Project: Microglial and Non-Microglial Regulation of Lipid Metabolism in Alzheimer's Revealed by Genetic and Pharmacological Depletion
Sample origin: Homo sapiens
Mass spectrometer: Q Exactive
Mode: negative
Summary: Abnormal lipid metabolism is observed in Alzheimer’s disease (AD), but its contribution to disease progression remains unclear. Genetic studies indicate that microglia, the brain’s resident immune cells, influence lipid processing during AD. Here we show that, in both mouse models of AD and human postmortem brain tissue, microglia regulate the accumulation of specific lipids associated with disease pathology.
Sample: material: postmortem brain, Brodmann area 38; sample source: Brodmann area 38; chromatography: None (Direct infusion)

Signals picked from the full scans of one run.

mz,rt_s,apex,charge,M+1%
795.529,169,1.1e5,-,-
570.335,169,8.5e4,-,-
580.958,169,6.7e4,-,-
684.580,169,6.0e4,-,-
752.553,170,1.1e5,-,-
796.570,170,9.1e4,-,-
780.577,170,7.8e4,-,-
871.562,170,9.6e4,-,-
697.456,170,7.7e4,-,-
980.559,170,7.3e4,-,-
885.586,171,1.3e5,-,-
825.925,171,1.2e5,-,-
753.011,171,1.1e5,-,-
936.929,171,9.4e4,-,-
905.650,171,7.9e4,-,-
736.434,171,7.9e4,-,-
609.483,171,6.6e4,-,-
889.570,171,5.3e4,-,-
665.480,171,4.9e4,-,-
892.525,171,1.3e5,1,55
588.488,171,9.8e4,-,-
975.774,171,9.6e4,-,-
772.542,171,9.1e4,-,-
970.931,171,8.5e4,-,-
611.498,171,8.1e4,-,-
560.471,171,7.4e4,-,-
608.385,171,6.4e4,-,-
602.340,171,5.2e4,-,-
728.553,172,7.9e4,-,-
583.467,172,1.3e5,-,-
681.467,172,1.1e5,-,-
848.799,172,1.1e5,-,-
844.555,172,9.6e4,-,-
565.433,172,9.6e4,-,-
651.401,172,7.5e4,-,-
853.838,172,6.7e4,-,-
724.426,172,6.2e4,-,-
892.479,172,5.0e4,-,-
772.981,173,9.2e4,-,-
730.480,173,9.2e4,-,-
750.475,173,8.3e4,-,-
820.769,173,7.7e4,-,-
552.268,173,6.0e4,-,-
831.530,174,7.5e4,-,-
817.528,174,7.2e4,-,-
558.308,175,4.7e4,-,-
701.989,176,6.3e4,-,-
794.498,176,5.6e4,-,-
686.851,176,1.3e5,-,-
842.925,176,1.2e5,-,-
582.875,176,9.4e4,-,-
970.931,176,8.9e4,-,-
643.441,176,7.2e4,-,-
958.913,176,7.2e4,-,-
724.444,176,5.7e4,-,-
916.492,177,8.6e4,-,-
834.261,177,8.4e4,-,-
631.467,177,8.1e4,-,-
746.464,177,7.8e4,2,98
851.545,177,7.2e4,-,-
886.499,177,6.5e4,-,-
804.547,177,4.8e4,-,-
773.486,177,9.2e4,-,-
876.928,177,7.1e4,-,-
824.569,177,7.1e4,-,-
857.460,177,5.8e4,-,-
573.479,177,5.2e4,-,-
634.366,177,5.0e4,-,-
680.950,177,4.6e4,-,-
630.535,178,1.2e5,-,-
665.434,178,1.1e5,-,-
676.942,178,9.4e4,-,-
818.497,178,6.6e4,-,-
721.515,178,8.0e4,-,-
678.464,178,7.8e4,-,-
792.523,178,6.8e4,-,-
960.927,178,6.6e4,-,-
590.946,178,6.0e4,-,-
610.446,178,5.1e4,-,-
752.553,180,1.1e5,-,-
780.523,181,1.3e5,-,-
810.559,181,1.1e5,-,-
766.564,181,8.2e4,-,-
608.947,181,8.0e4,-,-
580.958,181,7.3e4,-,-
574.473,181,7.3e4,-,-
868.943,181,6.6e4,-,-
851.556,182,1.3e5,-,-
582.875,182,8.7e4,-,-
770.945,182,6.0e4,-,-
943.796,182,4.9e4,-,-
973.829,182,1.1e5,-,-
631.467,182,1.1e5,-,-
700.981,182,9.6e4,-,-
847.524,182,9.4e4,-,-
565.433,182,8.7e4,-,-
858.920,182,6.6e4,-,-
680.950,182,6.5e4,-,-
821.849,182,6.4e4,-,-
701.989,183,7.9e4,-,-
760.541,183,5.2e4,-,-
790.495,183,9.9e4,-,-
834.468,183,8.9e4,-,-
915.579,183,8.3e4,-,-
730.480,183,6.8e4,-,-
856.562,183,6.7e4,-,-
759.933,184,1.1e5,-,-
854.489,184,1.1e5,-,-
624.947,184,1.0e5,-,-
709.958,184,1.0e5,-,-
809.930,184,9.6e4,-,-
772.981,184,8.5e4,-,-
783.494,184,8.4e4,-,-
690.939,184,8.2e4,-,-
579.852,184,7.8e4,-,-
792.523,184,7.2e4,-,-
876.928,184,7.0e4,-,-
905.649,184,7.0e4,-,-
862.609,184,6.5e4,-,-
889.570,184,6.4e4,-,-
844.538,184,6.3e4,-,-
807.566,184,5.2e4,-,-
975.914,184,5.2e4,-,-
851.519,184,1.2e5,-,-
683.588,184,1.2e5,-,-
759.472,184,1.1e5,2,101
570.336,184,1.0e5,-,-
601.492,184,9.6e4,-,-
646.608,184,9.0e4,-,-
602.514,184,8.2e4,-,-
776.935,184,7.8e4,-,-
560.470,184,7.1e4,-,-
876.615,184,7.0e4,-,-
593.565,184,6.4e4,-,-
787.847,184,6.3e4,-,-
949.519,184,5.7e4,-,-
942.918,185,9.1e4,-,-
596.387,185,7.5e4,-,-
771.529,185,5.9e4,-,-
770.945,185,5.3e4,-,-
584.946,185,4.7e4,-,-
804.548,185,7.5e4,-,-
697.958,188,7.9e4,-,-
831.531,188,8.3e4,-,-
588.502,189,1.0e5,-,-
753.009,189,8.5e4,-,-
626.522,189,7.2e4,-,-
588.274,189,6.3e4,-,-
701.989,189,6.3e4,-,-
578.439,189,4.7e4,-,-
869.546,189,1.2e5,-,-
766.509,189,1.1e5,-,-
700.981,189,1.1e5,2,103
842.497,189,9.8e4,-,-
786.558,189,9.4e4,-,-
871.562,189,9.2e4,-,-
960.927,189,8.8e4,-,-
558.950,189,8.4e4,-,-
593.445,189,8.3e4,-,-
838.585,189,8.3e4,-,-
602.514,189,8.2e4,-,-
744.511,189,7.8e4,-,-
573.479,189,7.1e4,-,-
596.351,189,7.0e4,-,-
782.528,190,1.0e5,1,78
753.556,190,9.3e4,-,-
772.542,190,8.7e4,-,-
848.500,190,7.7e4,-,-
808.925,190,7.0e4,-,-
567.350,190,6.6e4,-,-
857.460,190,5.4e4,-,-
843.586,190,1.1e5,-,-
803.535,190,1.1e5,-,-
934.655,190,8.5e4,-,-
719.483,190,8.1e4,-,-
729.009,190,7.8e4,-,-
646.608,190,7.7e4,-,-
788.574,190,7.0e4,-,-
817.528,190,6.8e4,-,-
856.562,190,6.6e4,-,-
930.626,190,6.4e4,-,-
833.871,190,6.3e4,-,-
799.530,190,6.2e4,-,-
996.554,190,5.5e4,-,-
770.524,191,1.3e5,-,-
915.579,191,1.1e5,-,-
878.595,191,9.8e4,-,-
796.510,191,9.0e4,-,-
823.561,191,8.9e4,-,-
568.358,191,7.2e4,-,-
827.512,191,7.0e4,-,-
902.539,191,6.4e4,-,-
640.341,191,6.1e4,-,-
752.553,192,1.2e5,-,-
795.529,192,1.0e5,-,-
900.616,192,9.4e4,-,-
552.268,192,8.6e4,-,-
908.917,192,8.6e4,-,-
690.939,192,8.0e4,-,-
915.634,192,6.9e4,-,-
858.922,192,6.8e4,-,-
844.537,193,6.8e4,-,-
629.867,194,4.1e4,-,-
680.951,194,4.0e4,-,-
630.534,194,1.1e5,-,-
889.570,194,6.5e4,-,-
822.573,194,6.5e4,-,-
781.511,194,5.6e4,-,-
787.847,194,5.0e4,-,-
772.479,195,6.4e4,-,-
608.947,195,5.3e4,-,-
630.535,197,1.2e5,-,-
579.350,197,1.1e5,2,77
975.913,197,9.0e4,-,-
682.440,197,7.5e4,-,-
844.599,197,7.0e4,-,-
915.634,197,6.5e4,-,-
886.499,197,5.9e4,-,-
772.982,198,9.3e4,-,-
846.783,198,9.0e4,-,-
732.475,198,8.7e4,-,-
908.917,198,8.6e4,-,-
591.852,198,5.6e4,-,-
772.542,198,8.3e4,-,-
582.875,198,8.1e4,-,-
624.948,198,6.7e4,-,-
833.876,198,5.3e4,-,-
787.848,198,5.0e4,-,-
626.522,199,8.6e4,-,-
630.372,199,8.3e4,-,-
868.596,199,6.3e4,-,-
651.401,199,6.3e4,-,-
817.528,199,5.5e4,-,-
810.557,199,1.3e5,-,-
886.599,199,1.3e5,-,-
601.492,199,9.4e4,-,-
785.546,199,8.2e4,-,-
790.495,199,8.0e4,-,-
609.483,199,7.2e4,-,-
640.341,199,6.9e4,-,-
794.499,199,6.4e4,-,-
573.479,199,6.4e4,-,-
596.351,199,6.3e4,-,-
690.938,199,6.2e4,-,-
692.461,199,6.2e4,-,-
608.471,199,5.7e4,-,-
878.595,200,1.0e5,-,-
715.500,200,9.2e4,-,-
900.615,200,8.5e4,-,-
834.782,200,8.4e4,-,-
560.449,200,7.5e4,-,-
934.655,200,7.1e4,-,-
575.942,200,6.1e4,-,-
876.928,200,6.0e4,-,-
684.581,200,5.5e4,-,-
746.966,200,5.1e4,-,-
838.585,200,7.6e4,-,-
771.528,200,5.4e4,-,-
775.525,201,1.1e5,-,-
759.494,201,1.0e5,-,-
730.480,201,8.0e4,-,-
804.548,201,6.8e4,-,-
885.586,202,1.1e5,-,-
701.486,203,8.4e4,-,-
773.486,203,7.1e4,-,-
996.554,203,6.4e4,-,-
651.401,203,7.2e4,-,-
764.003,203,7.1e4,-,-
765.561,204,1.3e5,-,-
869.546,204,1.0e5,-,-
563.499,204,9.7e4,-,-
817.529,204,8.3e4,-,-
973.829,204,7.6e4,-,-
980.559,204,6.9e4,-,-
868.943,204,6.5e4,-,-
579.852,204,6.3e4,-,-
851.553,205,8.2e4,-,-
631.467,205,7.4e4,-,-
835.566,205,7.1e4,-,-
960.927,205,6.7e4,-,-
643.441,205,6.7e4,-,-
730.981,205,6.3e4,-,-
680.950,205,6.0e4,-,-
818.498,205,5.7e4,-,-
753.010,205,5.2e4,-,-
567.945,205,4.9e4,-,-
886.599,205,1.3e5,-,-
843.530,205,7.9e4,-,-
743.435,205,7.5e4,-,-
827.555,205,6.1e4,-,-
759.933,206,1.2e5,-,-
901.536,206,1.1e5,-,-
916.492,206,7.7e4,-,-
770.946,206,7.2e4,-,-
821.849,206,5.1e4,-,-
776.430,206,6.6e4,-,-
568.358,206,5.6e4,-,-
754.492,207,9.7e4,-,-
773.988,207,6.6e4,-,-
729.010,207,6.0e4,-,-
588.502,207,9.4e4,-,-
602.514,207,8.8e4,-,-
619.379,207,8.5e4,-,-
609.483,207,8.5e4,-,-
596.386,207,8.2e4,-,-
611.498,207,7.5e4,-,-
556.299,207,6.3e4,-,-
630.373,208,7.8e4,-,-
552.268,208,6.1e4,-,-
787.848,209,5.8e4,-,-
766.509,210,9.0e4,-,-
643.441,210,6.0e4,-,-
862.609,210,9.2e4,-,-
626.522,211,9.5e4,-,-
802.509,211,7.8e4,-,-
822.573,211,7.0e4,-,-
602.314,211,1.2e5,-,-
821.547,211,1.2e5,-,-
848.501,211,9.6e4,-,-
773.548,211,8.8e4,-,-
772.543,211,8.6e4,-,-
783.494,211,8.2e4,-,-
838.586,211,8.0e4,-,-
660.442,212,1.2e5,-,-
823.525,212,1.2e5,-,-
782.528,212,1.1e5,-,-
871.563,212,1.0e5,-,-
560.449,212,9.0e4,-,-
758.929,212,9.0e4,-,-
842.497,212,8.7e4,-,-
658.376,212,8.5e4,-,-
646.608,212,8.2e4,-,-
834.261,212,7.9e4,-,-
793.431,212,7.0e4,-,-
610.446,212,6.8e4,-,-
718.460,212,6.7e4,-,-
761.526,212,6.6e4,-,-
856.562,212,6.5e4,-,-
827.513,212,6.5e4,-,-
608.470,212,6.1e4,-,-
934.656,212,5.7e4,-,-
803.556,212,1.1e5,-,-
709.456,212,1.0e5,-,-
980.560,212,6.0e4,-,-
634.942,212,5.9e4,-,-
590.946,213,9.8e4,-,-
809.930,213,8.9e4,-,-
778.534,214,6.6e4,-,-
872.834,214,4.5e4,-,-
759.973,215,1.3e5,-,-
748.494,215,1.1e5,-,-
658.944,215,1.0e5,-,-
588.275,215,7.8e4,-,-
760.542,215,7.6e4,-,-
844.537,215,6.7e4,-,-
721.456,215,6.2e4,-,-
658.438,215,5.9e4,-,-
731.498,215,1.1e5,-,-
885.598,215,4.1e4,-,-
579.351,216,6.9e4,-,-
678.390,216,5.7e4,-,-
752.553,217,1.2e5,1,66
717.520,217,1.2e5,-,-
809.930,218,1.0e5,-,-
691.938,218,9.4e4,-,-
567.945,218,9.3e4,-,-
759.494,218,9.2e4,-,-
678.902,218,7.4e4,-,-
593.445,218,7.1e4,-,-
611.498,218,6.8e4,-,-
893.529,218,6.7e4,-,-
678.467,218,6.2e4,-,-
690.939,219,9.7e4,-,-
853.838,219,9.5e4,-,-
591.350,220,1.1e5,-,-
831.530,220,1.1e5,-,-
851.553,220,1.0e5,-,-
575.942,220,9.5e4,-,-
859.926,220,9.1e4,-,-
641.942,220,9.1e4,-,-
876.928,220,9.0e4,-,-
908.529,220,8.8e4,-,-
868.943,220,8.8e4,-,-
617.941,220,8.7e4,-,-
640.341,220,7.4e4,-,-
552.268,220,7.4e4,-,-
680.951,220,7.0e4,-,-
723.450,220,6.8e4,-,-
776.501,220,6.5e4,-,-
602.514,221,9.3e4,-,-
802.510,221,8.1e4,-,-
715.501,221,8.1e4,-,-
791.932,221,7.6e4,-,-
743.435,221,7.6e4,-,-
909.922,221,7.0e4,-,-
586.859,221,6.0e4,-,-
584.946,221,8.4e4,-,-
697.457,221,6.5e4,-,-
560.471,222,6.9e4,-,-
721.515,222,5.8e4,-,-
